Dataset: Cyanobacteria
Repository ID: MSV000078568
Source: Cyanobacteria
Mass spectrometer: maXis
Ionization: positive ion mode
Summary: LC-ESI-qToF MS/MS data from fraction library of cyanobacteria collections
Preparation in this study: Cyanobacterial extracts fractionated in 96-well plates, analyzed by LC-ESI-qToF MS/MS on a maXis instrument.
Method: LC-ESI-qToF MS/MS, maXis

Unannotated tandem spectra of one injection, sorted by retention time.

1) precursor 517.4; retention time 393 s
  117.1, 7.2
  175.2, 7.2
  209.2, 7.1
  212.1, 7.6
  242.9, 6.9
  250.3, 7.1
  280.2, 7.9
  307.3, 6.9
  356.9, 9.3
  361.6, 9.3
  385.2, 7.7
  423.2, 7.1
  434.9, 7.7
  462.3, 7.6
  482.0, 10.1
  510.3, 8.1
  517.2, 8.7
  517.4, 100.0

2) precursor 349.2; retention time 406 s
  135.1, 6.0
  171.0, 7.6
  194.9, 6.3
  231.5, 7.9
  243.9, 7.9
  269.9, 6.2
  270.3, 7.5
  271.3, 6.6
  286.3, 6.7
  289.1, 6.2
  300.9, 6.5
  315.1, 7.3
  322.0, 6.5
  331.2, 6.6
  347.2, 6.9
  347.3, 6.7
  349.2, 100.0
  349.2, 6.9

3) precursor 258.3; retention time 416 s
  91.5, 7.5
  95.1, 11.1
  161.1, 7.8
  180.0, 10.1
  187.1, 9.0
  197.1, 7.5
  199.9, 7.3
  204.2, 7.1
  207.2, 7.1
  215.0, 8.0
  216.0, 8.8
  219.1, 8.1
  224.2, 7.3
  227.6, 8.8
  238.1, 8.6
  240.3, 8.0
  256.3, 7.6
  258.3, 100.0

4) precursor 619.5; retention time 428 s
  135.0, 8.8
  159.0, 9.4
  226.9, 17.1
  255.2, 11.4
  281.1, 9.6
  288.9, 11.4
  288.9, 10.6
  332.9, 9.4
  381.0, 10.6
  396.2, 9.6
  405.0, 10.8
  414.9, 8.6
  541.0, 10.2
  544.3, 9.0
  558.8, 10.2
  617.2, 9.6
  617.4, 9.4
  619.4, 100.0

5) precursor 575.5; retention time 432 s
  113.1, 7.9
  119.1, 7.1
  159.0, 7.4
  190.9, 7.7
  229.0, 7.7
  243.9, 6.0
  279.2, 6.5
  373.7, 7.3
  373.9, 6.5
  404.9, 6.5
  430.9, 7.7
  447.2, 6.3
  464.8, 6.3
  497.3, 7.7
  522.3, 6.2
  535.0, 6.5
  536.0, 8.0
  575.4, 100.0

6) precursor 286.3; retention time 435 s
  62.4, 4.6
  131.7, 4.6
  138.9, 4.2
  146.0, 4.2
  159.1, 3.8
  170.4, 4.0
  172.1, 4.0
  178.1, 4.6
  195.5, 4.5
  208.2, 4.5
  220.0, 4.0
  220.9, 5.0
  234.1, 4.4
  268.2, 3.8
  275.3, 3.8
  284.3, 3.8
  284.3, 10.3
  286.3, 100.0

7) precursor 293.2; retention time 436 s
  75.7, 10.3
  98.4, 8.8
  127.2, 6.4
  131.1, 7.8
  160.1, 6.4
  183.1, 7.2
  222.9, 6.4
  227.0, 12.2
  230.7, 6.8
  241.1, 7.5
  244.9, 7.8
  247.1, 9.4
  252.9, 6.8
  254.1, 8.5
  263.1, 7.3
  274.2, 7.0
  291.2, 7.0
  293.2, 100.0

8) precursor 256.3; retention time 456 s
  103.1, 3.3
  107.1, 3.9
  113.3, 3.7
  114.6, 3.3
  123.1, 7.4
  135.1, 3.5
  143.1, 4.0
  147.1, 4.4
  148.8, 3.6
  149.0, 4.4
  161.1, 4.2
  185.1, 3.4
  189.2, 3.3
  221.1, 3.7
  238.3, 4.2
  244.6, 3.9
  245.9, 3.6
  256.3, 100.0

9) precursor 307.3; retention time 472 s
  117.1, 5.1
  153.8, 5.0
  198.2, 6.3
  225.9, 4.7
  232.0, 5.4
  263.6, 6.9
  269.4, 6.7
  287.9, 9.4
  305.2, 8.3
  305.3, 5.8
  307.2, 8.5
  307.2, 100.0
  307.5, 4.7

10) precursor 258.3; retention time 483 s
  113.1, 6.6
  139.3, 7.1
  144.0, 5.8
  189.2, 5.3
  201.2, 6.3
  206.2, 5.4
  207.1, 7.8
  208.6, 6.0
  213.9, 5.5
  214.9, 5.0
  216.1, 5.0
  223.7, 6.0
  232.0, 5.3
  240.3, 5.9
  250.6, 5.9
  256.3, 16.8
  256.3, 5.3
  258.3, 100.0

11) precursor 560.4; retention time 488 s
  127.1, 9.9
  159.0, 9.1
  210.1, 11.5
  216.9, 8.9
  227.0, 16.4
  236.1, 11.3
  254.1, 9.5
  278.9, 10.2
  288.9, 14.9
  309.3, 9.7
  347.2, 9.5
  357.1, 15.4
  474.9, 9.7
  523.2, 10.6
  524.3, 13.2
  549.4, 10.4
  560.4, 100.0
  560.4, 8.9

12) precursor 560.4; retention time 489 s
  159.0, 6.9
  170.0, 8.2
  235.1, 6.6
  276.2, 6.8
  295.2, 7.4
  298.2, 7.1
  299.1, 7.6
  356.9, 7.7
  390.8, 6.9
  413.8, 6.6
  424.9, 12.2
  443.1, 6.9
  451.3, 6.9
  467.9, 7.2
  525.4, 8.2
  541.5, 7.4
  557.4, 9.0
  560.4, 100.0

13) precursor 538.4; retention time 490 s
  169.1, 7.8
  232.1, 9.4
  243.2, 7.3
  309.3, 12.5
  324.2, 8.9
  333.0, 10.4
  370.3, 7.5
  392.9, 8.5
  447.8, 9.7
  469.6, 7.2
  471.1, 7.5
  495.0, 8.4
  517.8, 7.5
  527.4, 9.7
  528.3, 7.3
  536.3, 9.7
  538.3, 100.0
  538.6, 7.7

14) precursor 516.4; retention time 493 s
  155.1, 5.7
  228.0, 4.9
  235.1, 6.8
  269.0, 4.5
  298.2, 6.1
  309.3, 7.9
  341.2, 4.8
  360.9, 4.7
  362.9, 4.4
  392.8, 4.7
  399.3, 4.9
  409.8, 4.5
  447.9, 5.0
  493.8, 5.4
  501.3, 4.7
  514.9, 4.9
  516.3, 100.0
  516.5, 4.7

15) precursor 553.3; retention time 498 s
  153.0, 4.5
  209.1, 4.3
  279.1, 3.9
  286.1, 4.8
  301.9, 4.8
  302.0, 4.7
  383.2, 3.8
  416.9, 4.7
  419.2, 11.9
  445.0, 4.0
  477.3, 4.2
  550.6, 4.4
  551.3, 7.9
  551.6, 4.0
  553.1, 3.8
  553.2, 4.7
  553.3, 100.0

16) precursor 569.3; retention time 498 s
  71.6, 10.3
  158.1, 8.9
  220.1, 8.0
  227.0, 14.8
  243.5, 7.8
  246.1, 8.7
  255.2, 9.1
  267.1, 7.8
  279.1, 8.9
  283.1, 7.6
  287.3, 12.8
  377.2, 7.6
  427.2, 12.2
  452.2, 9.1
  500.4, 9.9
  567.4, 8.9
  569.1, 8.0
  569.2, 100.0

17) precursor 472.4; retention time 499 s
  173.1, 5.3
  177.2, 5.2
  239.1, 6.2
  271.0, 7.0
  301.8, 6.2
  321.2, 5.1
  328.2, 6.5
  361.4, 5.8
  369.2, 5.4
  379.8, 5.4
  390.9, 5.4
  410.3, 5.6
  422.3, 5.2
  455.3, 5.3
  469.4, 10.3
  469.9, 5.6
  472.2, 6.6
  472.4, 100.0

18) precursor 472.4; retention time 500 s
  161.2, 7.0
  172.1, 8.1
  201.0, 12.9
  203.1, 8.2
  245.0, 7.1
  275.2, 7.0
  309.3, 6.7
  321.4, 6.7
  365.3, 6.7
  427.9, 6.7
  441.8, 8.4
  465.5, 7.0
  467.6, 6.5
  469.3, 9.9
  469.9, 6.5
  470.4, 9.0
  472.3, 6.7
  472.4, 100.0

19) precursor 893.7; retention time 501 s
  85.0, 6.6
  186.2, 7.6
  249.2, 7.4
  271.0, 6.9
  407.3, 6.6
  427.3, 6.7
  485.4, 6.4
  520.9, 6.7
  653.8, 7.1
  691.0, 7.4
  696.3, 6.4
  750.5, 11.9
  751.7, 6.9
  775.5, 6.9
  823.6, 6.9
  893.8, 100.0
  894.0, 6.6
  894.0, 7.1

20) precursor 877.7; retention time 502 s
  141.0, 5.6
  226.9, 9.3
  244.9, 6.3
  272.0, 5.5
  320.9, 4.8
  330.9, 5.1
  358.0, 5.5
  421.2, 6.5
  425.3, 4.9
  457.3, 4.9
  460.9, 5.4
  524.8, 5.0
  565.3, 5.3
  595.3, 5.5
  682.2, 6.2
  757.1, 4.8
  874.8, 6.2
  877.6, 100.0

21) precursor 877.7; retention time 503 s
  159.0, 5.4
  226.9, 8.8
  242.9, 4.4
  301.2, 5.6
  301.2, 3.8
  310.3, 5.0
  355.1, 5.2
  426.3, 4.0
  430.9, 3.8
  489.2, 6.1
  553.2, 3.9
  676.8, 3.9
  711.8, 4.9
  749.7, 4.0
  753.5, 5.4
  769.8, 3.8
  801.7, 4.8
  877.6, 100.0

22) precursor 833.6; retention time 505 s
  185.2, 4.2
  216.9, 4.1
  227.0, 11.2
  259.1, 4.9
  275.1, 4.7
  291.2, 4.2
  329.1, 4.9
  379.3, 4.4
  424.9, 4.4
  425.9, 4.1
  503.0, 4.5
  560.9, 4.5
  577.9, 4.3
  634.9, 5.3
  737.0, 4.2
  775.8, 4.1
  831.7, 4.1
  833.6, 100.0

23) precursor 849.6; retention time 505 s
  83.2, 5.4
  159.0, 4.6
  186.2, 4.1
  219.1, 4.0
  220.9, 4.3
  227.0, 5.4
  238.1, 4.0
  287.2, 4.7
  381.1, 5.1
  401.3, 4.4
  549.3, 4.3
  640.9, 4.0
  660.8, 5.4
  705.3, 4.3
  796.2, 4.4
  849.4, 7.0
  849.6, 100.0
  849.6, 4.6

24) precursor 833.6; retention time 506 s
  221.6, 2.9
  227.0, 10.4
  237.1, 3.3
  249.0, 2.8
  288.9, 4.6
  310.9, 2.7
  323.1, 2.9
  493.2, 2.8
  560.8, 3.1
  624.9, 2.9
  634.9, 4.5
  644.8, 3.1
  681.9, 3.1
  702.9, 3.5
  735.4, 2.8
  764.8, 3.2
  833.6, 100.0
  833.7, 3.0

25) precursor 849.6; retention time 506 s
  55.7, 6.2
  132.6, 6.2
  210.0, 6.6
  220.9, 4.1
  227.0, 5.7
  227.9, 5.4
  259.9, 5.2
  288.9, 8.7
  299.1, 3.9
  309.5, 3.9
  362.9, 4.4
  401.3, 8.6
  427.2, 4.1
  560.9, 4.5
  666.8, 4.0
  733.8, 5.0
  847.4, 4.5
  849.6, 100.0

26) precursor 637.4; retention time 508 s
  223.1, 6.6
  226.9, 10.1
  239.0, 14.5
  328.1, 6.8
  337.0, 16.6
  393.1, 24.6
  436.2, 6.6
  469.1, 10.9
  498.9, 10.0
  505.2, 7.8
  525.2, 22.7
  538.7, 7.3
  580.9, 7.7
  581.2, 17.4
  582.2, 7.7
  583.3, 6.5
  634.4, 11.2
  637.3, 100.0

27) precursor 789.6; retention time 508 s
  199.0, 6.2
  217.0, 6.9
  226.9, 11.0
  243.4, 6.1
  273.2, 5.3
  413.8, 9.4
  488.4, 5.3
  515.9, 5.9
  520.7, 8.0
  521.1, 5.5
  537.2, 5.5
  553.3, 5.7
  651.9, 6.5
  659.3, 8.1
  706.8, 7.8
  789.3, 5.6
  789.5, 100.0
  789.9, 5.5

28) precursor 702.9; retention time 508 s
  73.2, 6.4
  159.0, 6.6
  195.4, 5.9
  226.9, 10.9
  288.9, 6.0
  310.9, 7.5
  350.9, 6.0
  422.3, 6.7
  430.9, 7.0
  464.2, 7.0
  480.5, 6.3
  604.2, 8.2
  659.3, 100.0
  660.3, 57.3
  661.3, 15.8
  678.3, 6.1
  701.3, 8.9
  702.9, 6.0

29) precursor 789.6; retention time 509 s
  52.2, 2.6
  84.1, 2.2
  159.0, 2.4
  165.1, 2.5
  201.0, 3.3
  226.9, 3.6
  275.1, 2.4
  423.0, 2.4
  446.9, 2.9
  466.0, 2.5
  473.2, 2.4
  499.3, 2.4
  645.7, 2.4
  652.4, 2.5
  731.9, 2.2
  785.6, 2.4
  786.5, 2.7
  789.5, 100.0

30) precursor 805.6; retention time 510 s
  159.0, 3.9
  177.2, 5.0
  178.1, 4.0
  181.1, 4.6
  217.1, 3.8
  226.9, 7.1
  256.9, 4.6
  305.9, 5.4
  419.9, 3.8
  430.8, 4.0
  434.9, 3.7
  452.2, 4.1
  528.9, 3.6
  553.3, 4.0
  576.5, 4.6
  602.8, 3.5
  805.2, 4.2
  805.5, 100.0
